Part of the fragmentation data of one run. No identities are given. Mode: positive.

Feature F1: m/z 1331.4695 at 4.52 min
[464.2827 100]
[465.2831 28]
[482.2930 67]
[483.2963 20]
[500.3047 37]
[997.5911 34]
[998.5925 20]
[999.6021 47]
[1000.5994 29]
[1001.6014 12]

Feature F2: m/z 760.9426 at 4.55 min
[462.2676 19]
[464.2811 100]
[465.2852 32]
[480.2733 13]
[482.2917 13]
[486.2671 31]
[487.2693 9]
[504.2715 27]
[522.2869 52]
[523.2893 18]

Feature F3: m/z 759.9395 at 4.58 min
[462.2668 17]
[464.2811 100]
[465.2820 30]
[466.2848 8]
[480.2782 16]
[482.2897 14]
[486.2644 21]
[504.2740 24]
[522.2872 39]
[523.2854 12]

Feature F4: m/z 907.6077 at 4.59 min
[255.2123 5]
[339.2675 4]
[462.2657 13]
[463.2697 5]
[464.2814 100]
[465.2847 31]
[466.2810 8]
[480.2776 4]
[482.2917 11]

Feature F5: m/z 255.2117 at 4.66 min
[107.0905 22]
[133.1040 19]
[145.1056 56]
[147.1188 100]
[159.1226 37]
[173.1345 48]
[187.1511 25]
[199.1472 22]
[225.0483 23]
[238.1644 33]

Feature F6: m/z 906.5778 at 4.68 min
[255.2102 7]
[339.2688 5]
[462.2654 16]
[463.2713 5]
[464.2819 100]
[465.2847 30]
[466.2808 9]
[482.2920 8]

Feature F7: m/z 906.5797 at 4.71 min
[201.1662 5]
[255.2117 7]
[337.2551 7]
[339.2695 6]
[462.2667 18]
[463.2665 5]
[464.2813 100]
[465.2873 28]
[466.2784 11]
[482.2954 9]

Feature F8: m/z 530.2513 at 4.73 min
[145.0637 96]
[199.0728 21]
[211.0727 28]
[222.1854 78]
[223.1730 22]
[239.1474 25]
[263.1469 46]
[280.1727 66]
[308.1674 100]
[309.1687 21]

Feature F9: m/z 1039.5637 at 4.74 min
[255.2092 100]
[256.2097 29]
[464.2810 62]
[478.2660 90]
[479.2664 28]
[490.2611 77]
[496.2657 28]
[508.2971 35]
[522.2917 73]
[842.5071 33]

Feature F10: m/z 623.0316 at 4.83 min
[393.9693 25]
[413.9768 18]
[415.9705 14]
[444.3657 23]
[455.9887 20]
[475.9954 29]
[477.9874 36]
[540.0067 100]
[558.0157 29]
[623.0331 93]

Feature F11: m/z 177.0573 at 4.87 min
[121.0301 43]
[122.0354 14]
[148.0408 4]
[148.9872 11]
[149.0266 100]
[149.0973 5]
[150.0283 19]

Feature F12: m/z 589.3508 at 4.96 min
[126.0269 16]
[201.1666 30]
[215.1808 22]
[252.0555 47]
[280.0865 19]
[375.2669 15]
[500.2809 38]
[518.2913 40]
[536.3061 100]
[537.3033 36]

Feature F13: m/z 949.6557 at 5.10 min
[283.2426 12]
[464.2774 7]
[502.2984 22]
[503.3015 10]
[520.3098 20]
[521.3079 8]
[522.3222 100]
[523.3281 37]
[524.3237 11]
[540.3345 7]

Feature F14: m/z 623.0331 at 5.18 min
[393.9691 25]
[413.9774 17]
[415.9700 16]
[455.9862 21]
[475.9946 23]
[477.9872 37]
[540.0057 100]
[541.0108 12]
[558.0178 31]
[623.0331 97]

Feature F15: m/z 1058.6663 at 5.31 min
[504.3135 8]
[506.3279 100]
[507.3320 32]
[508.3306 9]
[524.3394 29]
[525.3430 10]
[542.3496 8]

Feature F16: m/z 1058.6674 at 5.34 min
[504.3148 9]
[506.3281 100]
[507.3320 33]
[508.3295 9]
[524.3390 10]

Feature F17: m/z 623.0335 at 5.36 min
[331.9573 13]
[393.9690 24]
[413.9762 20]
[415.9721 13]
[455.9880 21]
[475.9967 27]
[477.9886 43]
[540.0060 100]
[558.0176 36]
[623.0335 98]

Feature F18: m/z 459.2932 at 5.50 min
[121.1053 19]
[149.1345 15]
[158.0970 15]
[159.0318 100]
[161.1356 15]
[175.1186 15]
[177.0422 40]
[187.1533 14]
[247.2475 32]
[265.2509 27]

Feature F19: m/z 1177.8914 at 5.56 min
[357.2771 100]
[358.2827 29]
[359.2784 4]
[375.2890 12]

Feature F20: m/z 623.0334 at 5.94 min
[331.9536 13]
[393.9691 23]
[413.9774 13]
[415.9698 15]
[455.9853 18]
[475.9939 20]
[477.9897 38]
[540.0059 100]
[558.0220 33]
[623.0319 95]

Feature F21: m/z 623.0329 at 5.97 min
[393.9721 19]
[413.9785 16]
[415.9738 19]
[455.9895 23]
[475.9950 26]
[477.9905 44]
[540.0052 100]
[541.0121 12]
[558.0160 36]
[623.0333 95]

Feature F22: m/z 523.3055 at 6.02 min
[104.1118 13]
[148.0054 9]
[184.0318 8]
[184.0760 100]
[185.0787 8]
[407.3239 51]
[408.3293 20]
[425.3350 36]
[426.3404 10]
[443.3492 24]

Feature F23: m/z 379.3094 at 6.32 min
[105.0711 5]
[121.0984 4]
[173.1358 4]
[182.0825 14]
[197.1353 3]
[201.1653 4]
[251.1765 3]
[255.2034 4]
[268.1494 3]
[379.3069 100]

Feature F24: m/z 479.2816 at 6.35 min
[107.0901 14]
[109.1069 20]
[147.1189 17]
[161.1346 21]
[175.1172 21]
[201.1639 16]
[245.2288 16]
[341.3004 33]
[381.3116 100]
[382.3095 25]

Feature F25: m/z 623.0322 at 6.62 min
[331.9534 14]
[393.9683 23]
[413.9774 17]
[415.9733 17]
[455.9893 23]
[475.9980 28]
[477.9873 41]
[540.0076 100]
[558.0189 36]
[623.0307 93]

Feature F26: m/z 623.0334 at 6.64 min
[331.9572 15]
[393.9705 28]
[413.9786 14]
[415.9684 18]
[455.9881 18]
[475.9925 30]
[477.9859 36]
[540.0027 99]
[558.0186 42]
[623.0338 100]

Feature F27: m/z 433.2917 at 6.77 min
[97.0717 3]
[136.0799 4]
[159.1333 3]
[165.0931 4]
[175.1502 3]
[182.0976 3]
[271.2115 4]
[293.1345 7]
[431.2558 5]
[433.2922 100]

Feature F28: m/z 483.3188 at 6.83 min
[130.0700 18]
[157.0796 70]
[158.0644 39]
[159.0949 34]
[175.0884 96]
[201.0672 17]
[203.0833 100]
[221.0934 28]
[308.3266 40]
[481.3932 17]

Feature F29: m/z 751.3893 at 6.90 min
[181.0128 10]
[184.0752 8]
[199.0230 100]
[378.3532 5]
[575.3461 22]
[576.3510 10]
[751.3862 5]

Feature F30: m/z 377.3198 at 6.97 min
[107.0948 6]
[120.0827 6]
[123.1199 7]
[149.1373 6]
[157.1044 100]
[158.1074 13]
[159.1189 47]
[171.1206 9]
[197.1353 9]
[377.3184 60]

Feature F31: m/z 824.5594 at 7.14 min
[119.0867 5]
[184.0723 14]
[199.1391 6]
[256.2112 5]
[288.1141 10]
[362.6750 7]
[378.3367 5]
[532.3159 18]
[533.3240 9]
[824.5622 100]

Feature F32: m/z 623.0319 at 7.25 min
[331.9587 14]
[393.9731 21]
[413.9774 16]
[455.9901 23]
[475.9933 26]
[477.9911 49]
[540.0053 100]
[541.0078 17]
[558.0178 34]
[623.0321 92]

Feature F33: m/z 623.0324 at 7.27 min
[331.9545 13]
[393.9647 22]
[413.9741 16]
[415.9674 15]
[455.9864 19]
[475.9957 23]
[477.9848 35]
[540.0057 100]
[558.0150 36]
[623.0333 96]

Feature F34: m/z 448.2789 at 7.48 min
[136.0589 6]
[136.0781 13]
[147.0470 7]
[165.0521 15]
[166.0695 6]
[182.0863 8]
[210.0548 9]
[331.2176 7]
[446.4453 7]
[448.2789 100]

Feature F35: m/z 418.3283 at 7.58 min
[103.0570 7]
[107.0552 6]
[120.0848 100]
[121.0838 7]
[131.0526 10]
[166.0903 65]
[167.0901 5]
[226.0409 4]
[372.3323 5]
[418.3266 37]

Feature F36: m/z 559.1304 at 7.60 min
[223.0659 4]
[224.0675 4]
[225.0457 8]
[226.0435 4]
[227.0421 5]
[299.0574 4]
[300.0648 4]
[301.0604 6]
[357.0635 5]
[559.1300 100]

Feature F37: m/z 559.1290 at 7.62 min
[223.0632 8]
[224.0687 5]
[225.0438 6]
[227.0453 7]
[287.0105 5]
[299.0608 7]
[300.0630 5]
[301.0619 5]
[357.0667 6]
[559.1285 100]

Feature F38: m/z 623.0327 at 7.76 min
[331.9515 15]
[393.9704 27]
[415.9727 14]
[455.9794 22]
[475.9937 29]
[477.9818 45]
[540.0075 100]
[541.0060 17]
[558.0178 33]
[623.0317 91]

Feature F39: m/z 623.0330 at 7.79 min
[393.9678 25]
[413.9767 20]
[415.9690 19]
[455.9874 25]
[475.9895 23]
[477.9891 50]
[540.0044 100]
[541.0036 12]
[558.0142 31]
[623.0341 89]

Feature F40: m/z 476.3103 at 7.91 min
[100.1211 8]
[241.2161 6]
[269.1190 9]
[389.3570 5]
[476.3058 100]

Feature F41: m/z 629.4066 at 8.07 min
[199.0223 55]
[223.0646 88]
[225.0437 49]
[285.0097 64]
[299.0598 75]
[303.0198 25]
[355.0702 100]
[356.0745 30]
[357.0697 25]
[359.0276 52]

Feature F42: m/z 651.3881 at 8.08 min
[116.9958 4]
[132.9910 9]
[159.0011 4]
[193.0079 5]
[220.9972 7]
[223.0219 17]
[452.3592 5]
[475.3560 6]
[649.4299 7]
[651.3857 100]

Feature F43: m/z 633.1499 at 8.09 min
[223.0638 4]
[225.0533 3]
[287.0093 3]
[299.0611 4]
[300.0620 3]
[301.0590 5]
[355.0694 3]
[356.0710 3]
[357.0681 7]
[633.1490 100]

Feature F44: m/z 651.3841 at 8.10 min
[132.9931 12]
[159.0082 6]
[163.0059 9]
[205.0143 8]
[221.0037 11]
[223.0191 25]
[452.3684 11]
[475.3552 9]
[649.4816 7]
[651.3823 100]

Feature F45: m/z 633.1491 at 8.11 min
[223.0645 3]
[225.0468 4]
[226.0456 4]
[299.0626 5]
[300.0638 4]
[355.0693 3]
[356.0752 4]
[357.0659 6]
[361.0327 4]
[633.1475 100]

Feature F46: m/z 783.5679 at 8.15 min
[184.0740 100]
[185.0692 4]
[393.2930 43]
[394.2934 16]
[413.2617 35]
[414.2691 9]

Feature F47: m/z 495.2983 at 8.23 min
[121.0698 5]
[184.8929 5]
[208.0677 6]
[226.2560 5]
[254.2939 5]
[268.3064 6]
[270.3137 6]
[416.2690 5]
[492.3596 5]
[495.3023 100]

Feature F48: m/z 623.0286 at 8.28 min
[289.9411 11]
[393.9685 17]
[413.9751 16]
[415.9717 15]
[455.9836 17]
[475.9968 33]
[477.9904 27]
[540.0079 100]
[558.0150 29]
[623.0297 69]

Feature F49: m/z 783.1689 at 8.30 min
[184.0736 100]
[464.2630 4]
[783.1714 19]

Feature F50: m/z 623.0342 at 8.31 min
[393.9732 19]
[413.9718 20]
[415.9693 15]
[455.9865 23]
[475.9933 24]
[477.9888 34]
[540.0043 100]
[541.0085 16]
[558.0195 34]
[623.0328 78]

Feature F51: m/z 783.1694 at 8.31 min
[146.9863 6]
[148.0065 8]
[184.0744 100]
[783.1734 10]

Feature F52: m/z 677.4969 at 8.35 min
[149.1355 3]
[155.0587 3]
[184.0738 71]
[185.0740 6]
[200.9603 5]
[236.2434 3]
[675.4728 9]
[675.5246 3]
[675.5714 5]
[677.4946 100]

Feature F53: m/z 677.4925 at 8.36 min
[183.0324 3]
[184.0743 44]
[185.0804 4]
[199.0922 2]
[200.9566 3]
[270.9713 3]
[674.4852 2]
[675.4820 4]
[675.5664 3]
[677.4968 100]

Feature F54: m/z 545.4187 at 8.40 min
[135.0046 3]
[184.8859 4]
[203.0852 3]
[402.3029 2]
[408.2141 3]
[419.2768 5]
[542.2568 3]
[543.2807 3]
[543.3693 4]
[545.4165 100]

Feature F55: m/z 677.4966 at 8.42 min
[171.0628 2]
[184.0745 18]
[184.8939 1]
[185.0795 2]
[199.1001 2]
[200.9520 2]
[254.2453 1]
[331.1635 1]
[551.3611 1]
[677.4957 100]

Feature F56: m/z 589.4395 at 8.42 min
[111.0274 1]
[171.0694 2]
[188.0445 2]
[188.0673 3]
[337.1277 2]
[337.1554 2]
[463.2918 1]
[464.2741 1]
[574.6287 1]
[589.4381 100]

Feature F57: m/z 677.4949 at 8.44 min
[156.0765 1]
[171.0681 1]
[184.0750 12]
[200.9556 1]
[215.0861 1]
[544.2688 1]
[560.2772 1]
[675.3306 1]
[675.5135 1]
[677.4958 100]

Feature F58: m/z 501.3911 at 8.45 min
[158.9671 7]
[184.8404 4]
[184.8936 4]
[215.1770 8]
[226.9554 5]
[249.0981 4]
[339.2722 4]
[340.1457 4]
[464.2604 5]
[501.3926 100]

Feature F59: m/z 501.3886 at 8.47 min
[133.1049 4]
[147.1208 6]
[158.9693 7]
[184.8992 8]
[201.1658 5]
[226.9537 5]
[249.1162 9]
[252.8733 5]
[375.2494 6]
[501.3887 100]

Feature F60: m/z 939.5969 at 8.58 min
[184.0717 1]
[219.1875 1]
[415.1729 1]
[417.1793 1]
[471.2460 1]
[526.2546 1]
[661.4014 1]
[662.4180 1]
[937.5911 2]
[939.5977 100]

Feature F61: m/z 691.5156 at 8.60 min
[95.0942 5]
[184.0760 100]
[184.8901 6]
[185.0743 7]
[215.0980 5]
[217.0354 4]
[245.1862 5]
[516.4824 5]
[689.4823 6]
[691.5107 90]

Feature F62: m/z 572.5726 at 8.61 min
[184.8849 4]
[190.9769 4]
[317.1691 4]
[331.8681 4]
[467.1914 3]
[572.5726 100]

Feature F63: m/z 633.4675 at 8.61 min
[127.0346 6]
[155.9715 4]
[225.0277 4]
[226.9538 8]
[252.8663 4]
[264.2728 7]
[294.9382 5]
[305.0268 4]
[631.4411 6]
[633.4730 100]

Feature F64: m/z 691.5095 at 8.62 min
[125.0073 12]
[135.0085 6]
[184.0763 100]
[216.9238 6]
[226.9497 16]
[276.1323 6]
[282.2689 10]
[689.4860 10]
[689.6118 9]
[691.5179 75]

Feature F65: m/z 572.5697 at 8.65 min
[125.0192 4]
[165.1008 7]
[184.8884 7]
[263.2382 4]
[276.2704 5]
[280.2658 6]
[307.1112 4]
[331.2348 4]
[570.4413 4]
[572.5731 100]

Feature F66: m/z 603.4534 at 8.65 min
[184.8902 4]
[260.1187 4]
[335.2042 4]
[477.3272 5]
[544.2690 8]
[598.5918 4]
[601.4645 6]
[601.5408 5]
[601.6099 6]
[603.4564 100]

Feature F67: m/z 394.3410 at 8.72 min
[109.1015 25]
[123.1032 21]
[134.1008 100]
[184.0757 67]
[184.8809 25]
[198.1779 23]
[264.2729 28]
[322.2529 44]
[323.2492 30]

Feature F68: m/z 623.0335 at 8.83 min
[351.9594 17]
[393.9720 34]
[413.9731 16]
[415.9775 18]
[455.9809 26]
[475.9862 24]
[477.9881 26]
[540.0054 100]
[558.0102 45]
[623.0304 82]

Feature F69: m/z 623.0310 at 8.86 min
[331.9559 21]
[393.9714 25]
[413.9670 12]
[415.9760 20]
[455.9808 16]
[475.9971 21]
[477.9941 40]
[540.0007 100]
[558.0126 34]
[623.0299 93]

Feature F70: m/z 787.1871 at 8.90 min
[184.0740 26]
[783.1883 74]
[783.5275 6]
[784.1870 100]
[784.5363 7]
[785.1862 66]
[787.1815 12]

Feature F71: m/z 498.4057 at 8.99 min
[120.9886 5]
[158.9668 26]
[176.0876 4]
[191.1044 7]
[226.9532 17]
[284.8192 4]
[285.8233 6]
[470.4124 12]
[471.4185 6]
[498.4029 100]

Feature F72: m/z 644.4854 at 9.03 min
[344.2639 5]
[359.2366 5]
[360.2849 6]
[371.7894 5]
[389.2303 4]
[443.3543 7]
[576.3751 5]
[576.4969 100]
[577.5047 32]
[578.5001 10]

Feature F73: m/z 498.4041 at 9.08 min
[158.9733 12]
[162.9153 4]
[171.0943 3]
[191.1085 12]
[226.9536 16]
[470.4053 29]
[471.3896 4]
[471.4195 4]
[495.3850 4]
[498.4048 100]

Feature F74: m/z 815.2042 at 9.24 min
[167.0591 45]
[225.0440 34]
[239.0930 82]
[285.0111 32]
[299.0629 99]
[303.0147 22]
[355.0695 100]
[356.0697 29]
[359.0225 38]
[813.5691 33]

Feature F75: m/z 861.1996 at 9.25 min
[857.2042 77]
[857.6140 5]
[858.2023 100]
[858.6053 4]
[859.0518 5]
[859.2009 75]
[861.1989 13]

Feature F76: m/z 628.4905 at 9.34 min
[317.1704 5]
[560.3750 5]
[560.4992 100]
[561.5023 50]
[562.5018 10]

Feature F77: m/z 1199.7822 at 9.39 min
[219.1786 6]
[620.3159 5]
[732.4288 7]
[1197.6820 6]
[1197.7552 9]
[1197.8318 7]
[1199.7810 100]

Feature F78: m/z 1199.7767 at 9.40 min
[261.1798 6]
[1183.9243 4]
[1197.7072 4]
[1199.7886 100]

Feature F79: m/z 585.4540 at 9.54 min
[252.2634 4]
[264.2698 9]
[265.2719 4]
[277.1064 4]
[282.2783 4]
[529.3373 4]
[529.3975 5]
[582.5543 9]
[582.6060 8]
[585.4495 100]

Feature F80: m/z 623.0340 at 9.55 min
[311.3006 27]
[331.9571 22]
[349.9729 29]
[351.9477 21]
[393.9719 22]
[475.9932 27]
[477.9740 28]
[540.0048 100]
[558.0115 40]
[623.0287 87]

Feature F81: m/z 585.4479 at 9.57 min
[135.1204 6]
[249.1444 6]
[264.2615 10]
[511.3764 8]
[529.3815 13]
[530.3851 6]
[582.6008 12]
[583.4915 7]
[583.6099 7]
[585.4484 100]

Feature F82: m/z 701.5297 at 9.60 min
[226.9593 17]
[341.2203 5]
[422.3193 5]
[562.4952 10]
[645.2884 8]
[645.3477 12]
[646.3804 5]
[699.5823 8]
[699.6289 6]
[701.5317 100]

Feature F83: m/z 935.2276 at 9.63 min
[931.2260 70]
[932.2280 100]
[933.2239 59]
[935.2225 13]

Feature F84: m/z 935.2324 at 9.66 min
[879.7727 5]
[930.2148 7]
[931.2291 72]
[932.0257 5]
[932.2277 100]
[932.9897 5]
[933.0881 5]
[933.2256 56]
[935.2292 9]

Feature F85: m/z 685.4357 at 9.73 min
[685.4351 100]

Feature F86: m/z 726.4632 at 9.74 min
[685.4351 100]
[686.4387 45]
[687.4417 11]

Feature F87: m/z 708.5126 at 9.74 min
[439.2068 19]
[495.1888 15]
[495.2674 100]
[496.2630 33]
[551.3310 93]
[552.3298 27]
[607.3874 67]
[608.3919 49]
[663.4487 49]
[664.4539 23]

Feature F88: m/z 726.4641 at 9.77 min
[685.4349 100]
[686.4381 45]
[687.4418 12]

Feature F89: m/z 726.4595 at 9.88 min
[588.5327 6]
[589.5358 4]
[685.4315 100]
[686.4365 52]
[687.4436 12]

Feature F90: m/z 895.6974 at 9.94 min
[226.9579 12]
[549.4697 8]
[549.5001 10]
[571.4792 16]
[573.4833 8]
[824.5239 9]
[827.7144 100]
[828.7106 53]
[829.6113 8]
[829.7230 16]

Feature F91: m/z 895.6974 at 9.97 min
[226.9535 9]
[543.2673 9]
[551.5001 20]
[571.4662 15]
[823.5044 9]
[827.5178 8]
[827.7106 100]
[828.6568 22]
[828.7172 39]
[829.7319 10]

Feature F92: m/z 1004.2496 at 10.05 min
[167.0606 7]
[301.0571 8]
[355.0692 14]
[356.0748 12]
[357.0735 10]
[359.0326 12]
[360.0311 9]
[373.0871 8]
[430.0895 12]
[1004.2483 100]

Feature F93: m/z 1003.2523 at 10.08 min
[299.0639 12]
[300.0667 6]
[355.0682 28]
[356.0691 14]
[357.0681 13]
[359.0273 11]
[371.1038 11]
[372.0998 6]
[430.0931 7]
[1003.2498 100]

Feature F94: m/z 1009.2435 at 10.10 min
[226.9452 4]
[879.7438 4]
[1004.1556 5]
[1004.2274 6]
[1004.2737 7]
[1005.0640 8]
[1005.2484 89]
[1006.2514 100]
[1007.2460 64]
[1009.2531 13]

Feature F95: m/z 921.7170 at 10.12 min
[158.9676 7]
[575.5109 7]
[577.5160 8]
[597.4810 8]
[853.5895 13]
[853.7267 100]
[854.6795 54]
[854.7361 60]
[855.6149 12]
[855.7050 25]

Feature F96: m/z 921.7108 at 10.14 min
[571.4692 14]
[577.5125 10]
[853.7316 100]
[854.5875 8]
[854.6818 57]
[854.7250 59]
[855.5941 9]
[855.6852 32]
[855.7394 28]
[856.7050 10]

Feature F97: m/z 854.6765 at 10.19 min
[110.1102 6]
[239.2542 6]
[263.2455 5]
[551.5142 7]
[597.4512 10]
[598.4907 5]
[599.5102 6]
[851.7139 5]
[854.6766 100]

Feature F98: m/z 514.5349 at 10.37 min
[243.9485 3]
[283.2673 4]
[512.5078 4]
[514.5324 100]

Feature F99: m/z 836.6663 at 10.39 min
[158.9689 10]
[226.9535 16]
[294.9400 6]
[325.2021 6]
[362.9355 5]
[562.0066 5]
[704.5287 6]
[704.6089 44]
[730.6947 5]
[836.6616 100]

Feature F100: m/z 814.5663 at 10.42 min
[226.9403 6]
[264.2575 9]
[616.5747 5]
[678.6073 100]
[679.6008 35]
[680.5330 5]
[680.6080 22]
[812.6551 6]

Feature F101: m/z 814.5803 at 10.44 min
[158.9512 10]
[252.2650 5]
[264.2666 9]
[616.6085 6]
[678.4698 8]
[678.6002 100]
[679.5489 15]
[679.6002 49]
[680.5421 8]
[680.6078 14]

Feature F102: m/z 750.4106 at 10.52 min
[616.5344 15]
[616.5698 26]
[678.5996 19]
[709.3036 18]
[709.3833 100]
[710.3864 53]
[711.3802 63]
[712.3636 18]
[712.3970 17]
[750.4096 12]

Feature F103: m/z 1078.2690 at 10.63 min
[299.0638 23]
[355.0686 46]
[356.0653 28]
[357.0698 16]
[371.0969 28]
[372.0966 15]
[373.0934 13]
[431.0903 16]
[445.1206 14]
[1078.2670 100]

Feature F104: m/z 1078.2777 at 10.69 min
[299.0649 22]
[355.0746 40]
[356.0656 18]
[357.0681 28]
[359.0316 23]
[361.0267 17]
[371.1004 20]
[373.0916 20]
[431.0822 19]
[1078.2739 100]

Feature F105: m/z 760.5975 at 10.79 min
[158.9667 7]
[184.0670 7]
[226.9510 12]
[689.6166 10]
[692.4694 12]
[692.6182 100]
[693.6208 49]
[694.6060 7]
[694.6481 10]
[714.5855 10]

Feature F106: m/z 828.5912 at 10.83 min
[137.1402 6]
[226.9435 14]
[264.2700 6]
[525.2512 8]
[660.5839 6]
[689.6281 9]
[692.4549 6]
[692.6181 100]
[693.6191 40]
[694.6068 11]

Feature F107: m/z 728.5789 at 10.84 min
[660.5874 100]
[661.5947 28]
[662.5595 12]
[662.5979 16]
[663.5503 7]
[663.6077 6]
[685.3679 9]
[685.4304 14]
[686.4404 14]
[687.4373 6]

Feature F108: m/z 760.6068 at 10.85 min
[106.0322 4]
[688.5638 4]
[689.6313 4]
[692.4557 5]
[692.5029 4]
[692.6202 100]
[693.6151 56]
[694.6146 11]
[695.5906 4]
[714.6013 5]

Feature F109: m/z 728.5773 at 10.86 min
[593.4520 5]
[593.5104 5]
[660.4970 15]
[660.5900 100]
[661.5858 41]
[662.5209 7]
[662.6033 57]
[685.4319 28]
[686.4078 7]
[686.4467 16]

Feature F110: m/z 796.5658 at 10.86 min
[135.0037 6]
[191.0401 6]
[593.4866 8]
[660.4061 10]
[660.5896 100]
[661.4695 14]
[661.5287 10]
[661.5912 45]
[662.5952 19]
[663.6110 10]

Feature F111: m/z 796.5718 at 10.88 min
[286.9880 5]
[593.4908 10]
[660.4482 9]
[660.5286 35]
[660.5880 100]
[661.5942 42]
[662.5250 7]
[662.6044 28]
[662.6644 5]
[663.5996 15]

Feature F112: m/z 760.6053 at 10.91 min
[167.0586 11]
[239.0971 19]
[299.0608 20]
[300.0610 16]
[301.0642 13]
[359.0244 17]
[692.6133 100]
[693.5283 8]
[693.6203 39]
[694.6294 20]

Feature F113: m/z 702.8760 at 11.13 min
[135.0129 6]
[158.9640 18]
[169.0251 5]
[226.8922 7]
[226.9545 100]
[227.9630 6]
[283.1159 5]
[294.9363 13]
[362.9283 8]
[430.9238 6]

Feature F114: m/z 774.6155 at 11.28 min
[158.9659 6]
[226.9518 15]
[704.6219 6]
[706.4857 9]
[706.6319 100]
[707.5334 8]
[707.6332 39]
[708.5661 8]
[708.6121 7]
[708.6509 17]

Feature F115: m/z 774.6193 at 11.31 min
[158.9650 13]
[226.9471 16]
[435.1547 4]
[706.6349 100]
[707.4462 5]
[707.5037 7]
[707.6299 42]
[707.9085 4]
[708.6452 13]
[729.6299 5]

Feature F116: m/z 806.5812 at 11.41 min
[229.9979 4]
[670.5202 8]
[670.6099 100]
[671.5342 5]
[671.6114 42]
[672.6049 9]
[672.6581 8]
[674.5112 6]
[674.6025 38]
[675.6190 7]

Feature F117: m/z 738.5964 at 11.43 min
[158.9693 4]
[226.9462 5]
[670.4606 6]
[670.6113 100]
[671.5308 16]
[671.6100 47]
[672.4135 5]
[672.6375 11]
[674.4988 7]
[674.5977 34]

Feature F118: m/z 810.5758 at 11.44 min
[670.5787 15]
[670.6290 23]
[671.6098 41]
[672.6025 20]
[674.4576 13]
[674.5983 100]
[675.6058 43]
[676.5179 8]
[676.5989 17]
[677.6188 10]

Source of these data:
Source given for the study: animalia
MS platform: maXis
Preparation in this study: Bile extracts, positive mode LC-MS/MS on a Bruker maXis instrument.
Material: bile
Method: positive mode LC-MS/MS, maXis
Data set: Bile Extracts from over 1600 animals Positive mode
